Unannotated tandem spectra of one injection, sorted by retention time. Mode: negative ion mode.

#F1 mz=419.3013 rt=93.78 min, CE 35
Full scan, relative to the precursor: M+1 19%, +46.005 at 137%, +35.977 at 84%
255.2618, 100
401.4346, 5

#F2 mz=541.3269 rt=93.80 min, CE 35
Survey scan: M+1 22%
481.5065, 22
482.3981, 100

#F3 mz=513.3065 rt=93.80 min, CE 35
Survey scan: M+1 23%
257.9990, 10
277.2484, 13
278.1047, 19
375.1374, 7
379.2849, 9
387.4585, 6
426.4741, 17
438.3137, 8
452.4813, 15
468.3970, 79
470.2325, 31
478.3887, 6
491.4725, 17
496.2963, 100

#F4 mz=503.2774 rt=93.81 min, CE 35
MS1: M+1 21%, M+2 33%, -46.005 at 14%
268.8426, 25
343.2072, 26
372.4328, 27
389.4311, 35
430.7674, 45
441.4496, 45
443.0334, 30
448.1443, 30
457.2942, 47
458.0638, 46
459.1352, 53
469.5341, 35
484.3084, 100
485.4942, 80

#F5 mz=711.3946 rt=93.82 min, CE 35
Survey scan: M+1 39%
277.3311, 45
279.3127, 11
387.3948, 6
513.1428, 33
665.1644, 100

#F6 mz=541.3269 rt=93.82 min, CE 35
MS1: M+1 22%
481.4664, 10
482.5239, 18
483.4838, 100

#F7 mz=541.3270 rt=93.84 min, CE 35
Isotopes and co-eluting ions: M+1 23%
481.5335, 20
482.3776, 100

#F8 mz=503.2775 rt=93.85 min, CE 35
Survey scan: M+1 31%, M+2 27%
302.8201, 22
339.4110, 26
417.2257, 22
419.9872, 21
441.3782, 14
445.2674, 32
449.4395, 14
459.2488, 72
461.3955, 28
475.3037, 13
476.4677, 29
484.5520, 45
485.4980, 100
486.2360, 23

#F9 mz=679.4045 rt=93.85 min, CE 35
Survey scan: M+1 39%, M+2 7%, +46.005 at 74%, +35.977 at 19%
211.1542, 100
249.3026, 75
253.2445, 15
429.2043, 49
447.2717, 55
451.1412, 5
484.9846, 19
557.4520, 7
615.3705, 15
633.3535, 10
635.1185, 16

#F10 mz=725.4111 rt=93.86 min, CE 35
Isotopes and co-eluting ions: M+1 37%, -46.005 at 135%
282.1998, 8
301.2944, 9
416.3858, 10
591.3860, 21
593.6647, 7
602.7625, 15
623.6725, 11
649.0360, 27
679.2592, 100
679.8879, 8
681.3002, 9
689.3726, 17
707.9094, 27
709.6045, 9

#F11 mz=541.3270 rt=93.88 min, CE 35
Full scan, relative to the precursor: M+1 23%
481.3398, 19
482.3714, 100

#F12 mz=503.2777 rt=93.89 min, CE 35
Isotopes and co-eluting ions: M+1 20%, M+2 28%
256.0475, 23
287.3223, 10
413.3827, 20
431.4207, 16
440.9713, 19
449.3908, 13
457.3970, 45
458.3957, 27
459.3351, 100
467.4217, 11
473.3912, 10
483.2345, 25
485.4169, 85
497.0088, 33

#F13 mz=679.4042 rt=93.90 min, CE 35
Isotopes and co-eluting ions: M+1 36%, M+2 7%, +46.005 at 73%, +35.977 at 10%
211.2169, 100
249.2547, 83
253.0213, 6
415.3604, 9
429.2917, 47
447.2511, 62
485.1196, 11
605.5363, 5
615.3055, 6
633.1076, 9
635.4069, 19
661.5568, 6

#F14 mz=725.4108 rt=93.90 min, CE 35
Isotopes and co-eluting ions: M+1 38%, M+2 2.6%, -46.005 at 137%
388.6517, 68
429.2604, 58
521.3160, 59
532.0330, 66
617.1094, 65
633.4270, 100
639.3466, 59
678.7421, 90
679.3805, 74
681.2737, 85
685.4666, 48
693.2661, 79
707.3887, 78
708.3023, 80

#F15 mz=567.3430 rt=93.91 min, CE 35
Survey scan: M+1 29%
507.3689, 100

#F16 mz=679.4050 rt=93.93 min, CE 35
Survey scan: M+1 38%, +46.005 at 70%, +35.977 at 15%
211.1467, 100
249.2851, 77
253.1073, 13
415.3768, 9
429.3221, 64
447.2399, 61
485.2021, 12
557.4209, 5
615.2124, 7
635.2227, 16

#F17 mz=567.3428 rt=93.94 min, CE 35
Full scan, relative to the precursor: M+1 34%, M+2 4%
507.3074, 100

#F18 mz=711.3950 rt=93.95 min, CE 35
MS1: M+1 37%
253.1750, 4
277.2675, 70
279.3231, 9
445.1848, 4
513.0919, 75
665.2234, 100
675.2698, 8
693.7006, 5

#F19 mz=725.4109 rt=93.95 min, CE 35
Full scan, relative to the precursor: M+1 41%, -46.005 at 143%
333.3270, 19
388.4508, 15
410.0469, 17
471.3085, 22
481.1689, 18
579.6485, 43
610.4514, 18
663.9975, 19
666.0633, 16
680.2994, 100
682.3768, 21
704.3830, 22
708.5045, 52
709.3494, 46

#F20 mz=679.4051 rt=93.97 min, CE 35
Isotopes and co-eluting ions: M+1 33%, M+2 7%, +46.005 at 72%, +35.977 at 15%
211.2168, 100
212.1214, 45
249.2391, 50
250.2733, 35
416.4769, 13
429.3372, 44
430.3946, 35
444.3030, 7
447.2334, 63
448.2558, 44
485.0690, 17
486.1660, 10
636.0400, 14
661.6112, 7

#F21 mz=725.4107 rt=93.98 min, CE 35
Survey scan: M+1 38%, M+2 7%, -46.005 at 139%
284.9309, 32
399.4148, 14
410.1772, 22
447.3290, 32
484.9006, 15
579.6044, 30
642.1942, 14
649.3459, 17
652.8939, 12
664.0121, 16
679.2549, 23
680.2972, 100
708.5007, 40
709.4638, 23

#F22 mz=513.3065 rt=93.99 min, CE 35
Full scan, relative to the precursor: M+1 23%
181.1337, 39
261.2054, 18
279.2623, 15
347.3444, 13
405.2517, 37
406.2268, 14
447.1960, 62
453.2811, 31
457.1710, 16
469.1379, 100
471.0162, 35
474.3671, 13
497.3339, 60
509.3217, 9

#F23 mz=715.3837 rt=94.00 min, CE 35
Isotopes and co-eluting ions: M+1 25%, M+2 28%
211.0587, 6
249.2247, 8
285.2619, 4
429.2563, 6
637.1873, 8
679.2321, 100

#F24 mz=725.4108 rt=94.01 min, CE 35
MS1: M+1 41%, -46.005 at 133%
389.3508, 20
412.9287, 11
444.3962, 15
463.4932, 14
579.5924, 16
634.4799, 32
642.1242, 11
679.4937, 13
680.4035, 100
682.1762, 33
685.3394, 15
694.0531, 12
706.0532, 14
708.2883, 26

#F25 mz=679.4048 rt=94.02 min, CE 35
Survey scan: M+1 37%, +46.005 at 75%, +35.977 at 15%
211.0953, 100
212.1689, 45
249.1828, 69
250.2306, 47
415.3549, 12
416.4689, 14
429.2969, 35
430.3363, 28
447.2269, 53
448.2846, 41
485.4314, 14
486.1954, 16
636.3776, 14
662.4373, 15

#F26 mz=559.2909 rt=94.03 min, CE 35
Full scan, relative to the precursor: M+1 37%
250.9982, 39
295.3006, 71
332.9260, 65
345.2214, 37
429.9938, 48
461.3840, 56
473.3928, 30
497.2786, 86
507.4775, 52
512.9313, 37
523.3943, 87
530.4055, 56
540.5145, 96
541.4191, 100

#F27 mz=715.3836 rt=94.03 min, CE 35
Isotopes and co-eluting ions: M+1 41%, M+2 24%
211.1469, 13
429.1196, 5
679.2668, 100

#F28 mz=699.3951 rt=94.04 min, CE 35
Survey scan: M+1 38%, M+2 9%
277.3289, 100
377.3287, 14
395.0959, 14
439.3820, 11
466.7018, 7
525.2552, 8
559.6120, 12
565.2870, 25
635.1743, 10
639.4789, 29
653.2830, 22
655.1381, 7
661.4701, 8
681.2392, 46

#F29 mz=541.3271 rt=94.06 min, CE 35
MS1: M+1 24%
481.3658, 100

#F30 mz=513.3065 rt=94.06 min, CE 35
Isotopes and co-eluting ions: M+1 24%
162.9155, 11
277.2922, 41
323.3516, 17
349.0416, 31
397.7851, 21
425.0763, 9
433.7862, 8
437.4931, 21
467.2321, 60
469.3737, 21
470.0228, 8
477.4021, 7
485.2737, 13
495.3841, 100

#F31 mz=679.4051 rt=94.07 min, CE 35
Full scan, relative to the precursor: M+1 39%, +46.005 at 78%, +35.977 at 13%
211.1400, 100
212.1330, 29
249.1665, 55
250.2977, 35
253.1607, 15
415.3741, 17
416.4106, 14
429.4101, 44
430.4141, 33
447.1889, 54
448.2955, 52
485.0818, 7
486.1445, 8
636.3434, 7

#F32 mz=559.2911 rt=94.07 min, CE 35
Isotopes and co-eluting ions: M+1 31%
181.1143, 36
265.2313, 32
310.2540, 13
333.2965, 11
383.4037, 25
389.3095, 11
426.2367, 11
463.3953, 13
475.6730, 12
500.4998, 13
502.4058, 21
507.4340, 100
523.2841, 16
541.2902, 13

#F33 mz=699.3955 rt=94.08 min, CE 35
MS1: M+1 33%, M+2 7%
263.1017, 15
277.3157, 100
293.2010, 9
331.2798, 6
377.3212, 30
421.2569, 8
500.4326, 7
564.8027, 8
565.4305, 14
575.4977, 9
639.4566, 8
653.1570, 19
680.2735, 7
681.2897, 41

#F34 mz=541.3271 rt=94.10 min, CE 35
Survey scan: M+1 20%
481.4090, 100

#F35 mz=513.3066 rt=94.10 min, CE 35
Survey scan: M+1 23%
163.0213, 5
223.1089, 6
251.1608, 6
301.2035, 6
329.3627, 6
348.9355, 5
386.8936, 15
415.7314, 11
429.7546, 7
467.2610, 30
469.4744, 14
477.5677, 10
479.4380, 23
495.4924, 100

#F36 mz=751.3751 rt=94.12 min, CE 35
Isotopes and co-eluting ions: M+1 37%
424.4578, 4
467.1219, 8
490.7004, 5
509.1515, 15
537.3391, 4
561.0616, 5
579.1877, 40
621.0945, 90
663.1276, 100
705.1015, 12
707.7465, 7
715.4634, 8
719.3062, 5
733.4665, 13

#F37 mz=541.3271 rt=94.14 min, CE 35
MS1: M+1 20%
481.3506, 100

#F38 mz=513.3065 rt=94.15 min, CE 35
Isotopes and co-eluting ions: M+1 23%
162.9709, 35
185.2309, 5
279.2513, 9
323.2435, 7
349.1224, 9
361.1315, 6
375.8022, 6
397.4507, 10
453.7869, 18
459.4055, 8
467.3505, 63
468.9229, 5
475.2314, 7
495.2495, 100

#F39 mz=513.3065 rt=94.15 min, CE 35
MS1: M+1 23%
182.8156, 18
239.2819, 20
258.0063, 21
261.2182, 21
330.3923, 21
401.3328, 16
426.2709, 19
427.1536, 17
433.9359, 26
468.3904, 100
470.3600, 21
477.5368, 27
478.4926, 16
496.5046, 42

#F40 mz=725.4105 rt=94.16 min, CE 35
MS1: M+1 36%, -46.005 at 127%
473.5459, 34
515.5007, 35
538.3883, 32
579.3394, 27
598.7363, 38
631.4052, 28
642.9683, 39
655.4945, 22
663.4575, 59
673.2227, 23
680.4489, 49
681.3050, 34
708.9183, 100
712.2587, 25

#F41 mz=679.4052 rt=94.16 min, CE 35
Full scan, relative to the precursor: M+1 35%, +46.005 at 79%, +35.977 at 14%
211.1594, 100
212.1850, 64
213.1949, 28
249.2803, 59
250.2381, 45
251.2796, 26
254.3161, 14
429.4253, 26
430.3852, 29
431.2361, 33
447.3121, 33
448.2770, 74
449.2527, 45
635.2955, 21

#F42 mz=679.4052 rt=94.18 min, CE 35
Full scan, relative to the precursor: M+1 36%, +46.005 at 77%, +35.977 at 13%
211.0925, 100
212.1925, 76
213.1333, 37
249.2208, 88
250.2578, 71
416.2897, 32
417.2376, 25
429.2893, 41
431.2720, 73
447.1847, 49
448.2418, 51
449.3064, 54
485.6846, 17
663.7086, 22

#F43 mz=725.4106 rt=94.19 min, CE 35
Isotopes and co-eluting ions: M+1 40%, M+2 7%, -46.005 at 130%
261.2377, 13
295.0296, 13
392.9512, 34
449.3749, 17
457.0272, 15
480.9886, 27
589.7187, 13
629.9778, 21
643.1083, 65
652.6155, 41
659.1646, 12
681.3486, 100
683.6488, 53
709.7166, 38

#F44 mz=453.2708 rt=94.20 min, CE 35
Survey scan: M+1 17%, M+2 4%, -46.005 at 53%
407.3235, 100
435.0785, 5

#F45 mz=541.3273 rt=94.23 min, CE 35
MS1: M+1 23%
481.2878, 10
482.3897, 100

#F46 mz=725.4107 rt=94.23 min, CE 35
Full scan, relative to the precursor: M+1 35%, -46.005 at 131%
273.0867, 22
423.7978, 12
432.3378, 14
474.8474, 17
590.0246, 17
643.0486, 37
663.4632, 15
680.1091, 15
681.1976, 90
683.6000, 19
700.7182, 16
709.0904, 100
709.7842, 13
711.7173, 39

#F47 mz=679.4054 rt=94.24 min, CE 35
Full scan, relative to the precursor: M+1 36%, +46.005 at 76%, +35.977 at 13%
211.1439, 100
212.1571, 46
213.2163, 20
249.2303, 42
250.3167, 43
416.4528, 10
429.1910, 17
430.2295, 49
431.2527, 20
447.2024, 34
448.2972, 38
449.2743, 49
486.1784, 12
637.3859, 10

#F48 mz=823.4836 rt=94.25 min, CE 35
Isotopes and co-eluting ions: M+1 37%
432.3641, 16
483.4777, 26
485.3001, 15
739.2350, 13
739.9320, 17
776.5966, 41
777.2538, 12
784.3834, 11
786.2172, 19
786.8321, 15
787.6548, 23
801.1395, 100
804.9367, 16
805.6302, 15

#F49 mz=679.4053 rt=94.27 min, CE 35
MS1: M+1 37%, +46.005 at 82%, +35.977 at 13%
211.1495, 100
249.2919, 83
253.0577, 7
415.4934, 10
429.2540, 55
447.2557, 65
485.0467, 10

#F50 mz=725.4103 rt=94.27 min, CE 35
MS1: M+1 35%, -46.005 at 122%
249.1245, 8
447.4979, 10
459.2903, 4
488.1569, 5
499.5002, 5
512.5140, 7
581.6428, 6
614.8459, 5
623.4256, 5
678.5430, 12
679.3679, 100
695.5369, 5
707.8470, 14

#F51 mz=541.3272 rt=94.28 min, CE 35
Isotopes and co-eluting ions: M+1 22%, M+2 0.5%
482.3936, 100

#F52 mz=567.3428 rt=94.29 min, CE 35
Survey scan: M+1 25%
507.3149, 100

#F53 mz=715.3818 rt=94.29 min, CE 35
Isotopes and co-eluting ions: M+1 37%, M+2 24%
211.2361, 8
249.1848, 12
430.1974, 4
447.2039, 9
448.2710, 4
670.4991, 4
679.2637, 68
680.3781, 100
699.8349, 5

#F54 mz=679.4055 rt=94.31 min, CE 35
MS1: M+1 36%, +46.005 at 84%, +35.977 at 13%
211.1885, 100
249.1824, 76
253.1481, 7
415.4240, 10
429.2820, 49
447.2255, 60
485.2662, 8

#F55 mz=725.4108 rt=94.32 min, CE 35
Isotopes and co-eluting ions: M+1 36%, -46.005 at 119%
249.1986, 6
429.3322, 9
447.1463, 6
608.8458, 6
651.1857, 5
679.2863, 100
681.0981, 8
689.4881, 5
705.2183, 6
707.1891, 11
718.2802, 6

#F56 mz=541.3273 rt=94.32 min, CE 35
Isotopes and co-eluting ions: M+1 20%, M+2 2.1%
481.5320, 15
482.4680, 100
524.4191, 4

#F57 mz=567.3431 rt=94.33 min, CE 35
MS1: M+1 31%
507.3027, 100

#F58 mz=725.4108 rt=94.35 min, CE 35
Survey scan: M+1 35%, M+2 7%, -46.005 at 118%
211.1424, 5
249.1381, 8
579.4908, 6
679.2830, 100
707.4282, 7

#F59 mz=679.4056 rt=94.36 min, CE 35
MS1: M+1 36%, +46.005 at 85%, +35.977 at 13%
211.2246, 100
249.2576, 77
253.1727, 11
415.5034, 13
429.3361, 55
447.1804, 67
485.0848, 12

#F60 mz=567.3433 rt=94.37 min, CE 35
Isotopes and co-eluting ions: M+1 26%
507.3282, 100

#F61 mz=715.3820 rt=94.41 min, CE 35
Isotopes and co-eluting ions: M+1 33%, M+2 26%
211.1619, 9
212.2008, 4
249.2745, 16
429.2540, 8
430.2630, 4
447.3266, 9
679.2946, 97
680.2708, 100
681.3389, 42
699.5677, 5

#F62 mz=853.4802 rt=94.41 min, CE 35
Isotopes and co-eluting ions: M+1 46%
246.9645, 6
541.0901, 8
545.5489, 7
572.9431, 7
707.7521, 9
735.4276, 8
777.9465, 10
787.5859, 6
791.1660, 15
807.2518, 100
809.2691, 10
816.6124, 8
817.7652, 10
835.5641, 10

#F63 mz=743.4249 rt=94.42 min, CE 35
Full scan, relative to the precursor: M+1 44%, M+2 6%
265.1302, 11
343.1506, 19
413.1495, 20
415.1436, 41
443.8160, 18
505.3691, 12
507.4720, 100
597.6037, 17
643.6477, 11
657.8243, 22
681.2938, 11
687.6083, 11
689.4305, 9
725.7476, 57

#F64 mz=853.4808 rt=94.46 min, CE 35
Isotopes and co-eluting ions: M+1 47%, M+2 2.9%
434.7413, 6
517.1613, 10
563.5457, 6
565.6983, 7
635.4323, 7
763.4093, 6
806.4905, 19
807.2211, 100
807.9411, 12
808.8613, 6
816.8027, 8
817.5289, 6
834.4672, 12
835.5743, 17

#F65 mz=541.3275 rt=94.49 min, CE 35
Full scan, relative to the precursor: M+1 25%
481.3354, 100

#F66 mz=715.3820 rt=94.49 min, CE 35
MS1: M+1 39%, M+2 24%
211.1353, 7
249.2965, 9
429.3054, 5
447.1449, 7
678.7213, 6
679.3339, 100

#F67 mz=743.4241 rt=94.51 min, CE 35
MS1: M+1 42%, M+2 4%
255.2990, 18
312.8742, 10
412.8391, 17
505.4980, 16
507.2978, 100
519.5302, 14
528.6718, 14
671.6064, 10
675.5043, 16
681.7356, 11
696.6443, 18
699.9655, 14
724.5856, 24
725.5694, 13

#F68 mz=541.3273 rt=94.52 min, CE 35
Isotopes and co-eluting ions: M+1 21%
481.3727, 100

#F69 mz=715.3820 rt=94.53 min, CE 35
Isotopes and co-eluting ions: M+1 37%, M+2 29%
211.1253, 10
249.2701, 5
429.2628, 5
447.2261, 8
679.3217, 100

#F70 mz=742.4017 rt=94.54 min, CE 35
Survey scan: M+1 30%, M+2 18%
277.8545, 38
349.1531, 41
405.3101, 14
406.3249, 54
412.4684, 47
426.2494, 26
505.3422, 100
595.7208, 15
612.5460, 20
696.4318, 36
697.3792, 26
709.5782, 22
723.4558, 39
724.4935, 85

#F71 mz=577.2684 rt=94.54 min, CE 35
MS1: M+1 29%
165.0237, 11
202.9630, 7
206.8793, 17
225.0715, 99
226.0971, 8
277.1593, 14
299.1063, 100
316.9362, 7
520.4901, 5
521.5842, 11
522.3273, 7
532.5073, 5
533.5656, 10
558.9948, 14

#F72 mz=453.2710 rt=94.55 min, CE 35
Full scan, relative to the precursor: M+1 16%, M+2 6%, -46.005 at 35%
407.4546, 100
435.2292, 5

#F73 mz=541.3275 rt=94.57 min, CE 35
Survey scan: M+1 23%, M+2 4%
481.4300, 100
523.3005, 4

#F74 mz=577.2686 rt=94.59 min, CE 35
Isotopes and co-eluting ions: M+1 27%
165.0106, 5
207.0690, 9
225.0760, 82
277.3463, 12
299.1305, 100
299.9688, 6
317.1281, 8
469.3889, 5
520.2670, 9
533.2161, 10
559.4276, 15

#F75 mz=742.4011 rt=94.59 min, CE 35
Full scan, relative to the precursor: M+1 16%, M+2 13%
275.0982, 18
330.2294, 25
341.2767, 21
413.4175, 47
457.3721, 35
574.4636, 51
577.2255, 28
635.3068, 26
670.1959, 100
675.2520, 20
683.3237, 23
684.7294, 33
696.4677, 50
723.8361, 46

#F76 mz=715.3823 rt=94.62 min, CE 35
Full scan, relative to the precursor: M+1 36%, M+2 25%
211.1622, 12
249.2082, 9
311.2345, 5
387.1861, 5
429.2949, 6
447.3829, 11
679.2857, 100
680.3820, 58
697.9575, 5
699.7744, 4

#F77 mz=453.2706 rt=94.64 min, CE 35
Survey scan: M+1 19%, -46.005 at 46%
407.3106, 100
435.1629, 6

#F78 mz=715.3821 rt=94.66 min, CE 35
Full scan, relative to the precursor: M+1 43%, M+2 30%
211.1180, 5
249.0776, 9
299.2459, 7
447.1871, 9
679.2474, 100
680.2892, 54

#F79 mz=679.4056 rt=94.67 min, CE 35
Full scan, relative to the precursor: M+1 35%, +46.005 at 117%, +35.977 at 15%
211.1522, 100
212.1130, 68
213.1278, 8
249.2931, 42
250.2350, 50
251.2511, 15
429.2880, 20
430.2357, 56
431.3962, 23
447.2599, 31
448.3416, 37
449.3021, 28
485.7333, 9
663.5167, 12

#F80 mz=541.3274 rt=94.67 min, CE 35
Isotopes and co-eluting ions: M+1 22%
481.4360, 10
482.5029, 100
497.2202, 5
524.3281, 4

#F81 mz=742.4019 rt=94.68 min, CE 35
283.2195, 27
393.9439, 37
402.2709, 47
411.3627, 68
463.3551, 35
474.1947, 31
576.4611, 46
596.4897, 39
650.2872, 49
654.4402, 30
671.1599, 60
696.4438, 100
705.6761, 29
706.7473, 43

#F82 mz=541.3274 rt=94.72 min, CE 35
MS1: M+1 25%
481.4078, 11
482.3964, 100
496.2464, 5
524.4227, 9

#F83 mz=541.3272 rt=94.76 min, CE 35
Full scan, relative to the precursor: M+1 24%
481.3425, 13
482.4001, 100
497.3806, 6
524.4245, 8

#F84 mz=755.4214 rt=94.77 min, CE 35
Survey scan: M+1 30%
457.4366, 7
475.3408, 6
691.5366, 6
701.4880, 6
709.3918, 100

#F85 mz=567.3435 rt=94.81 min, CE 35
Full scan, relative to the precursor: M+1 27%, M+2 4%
507.4417, 100
549.3880, 6

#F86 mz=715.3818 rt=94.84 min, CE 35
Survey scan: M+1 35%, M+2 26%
339.4033, 6
447.2405, 15
448.0710, 9
467.3708, 8
517.4401, 6
553.5633, 8
571.5537, 9
671.0457, 18
673.4299, 5
679.2166, 100
680.3329, 87
681.4177, 23
698.5626, 5
700.0793, 15

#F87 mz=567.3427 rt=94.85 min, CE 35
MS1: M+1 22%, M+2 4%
507.4196, 100

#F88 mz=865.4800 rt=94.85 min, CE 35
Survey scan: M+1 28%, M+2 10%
405.2480, 16
525.1224, 21
533.2331, 13
571.6346, 22
594.6028, 30
693.4857, 12
701.0175, 14
819.0242, 44
819.6409, 100
821.7333, 20
833.8770, 36
846.6445, 44
847.7075, 25
856.6588, 20

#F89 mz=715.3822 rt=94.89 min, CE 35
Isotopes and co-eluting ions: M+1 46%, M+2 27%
211.1804, 4
249.3115, 6
386.8546, 5
429.2724, 5
447.3249, 11
679.3489, 100
697.4569, 12

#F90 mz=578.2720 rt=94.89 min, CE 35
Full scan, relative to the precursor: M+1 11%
164.9479, 5
206.9727, 6
225.0222, 100
226.1149, 19
278.2487, 6
299.1220, 82
300.1265, 19
317.0880, 9
519.3793, 4
561.4019, 6
563.4765, 5

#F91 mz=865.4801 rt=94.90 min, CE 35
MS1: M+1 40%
451.1928, 8
591.5149, 14
593.1042, 9
609.1559, 12
701.5446, 10
709.3757, 12
717.4869, 10
785.3523, 21
808.0686, 8
819.5062, 100
821.2255, 11
823.5599, 16
847.3592, 31
848.6225, 18

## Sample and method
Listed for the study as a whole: Petroselinum crispum, blank sample
Acquired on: LTQ-FT (Thermo Fisher Scientific)
Sample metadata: cultivar: Paramount; treatment: cultivation shelf grown, 15N labeled; tissue: shoot; organism: Petroselinum crispum
Project: LC-MS analysis of parsley
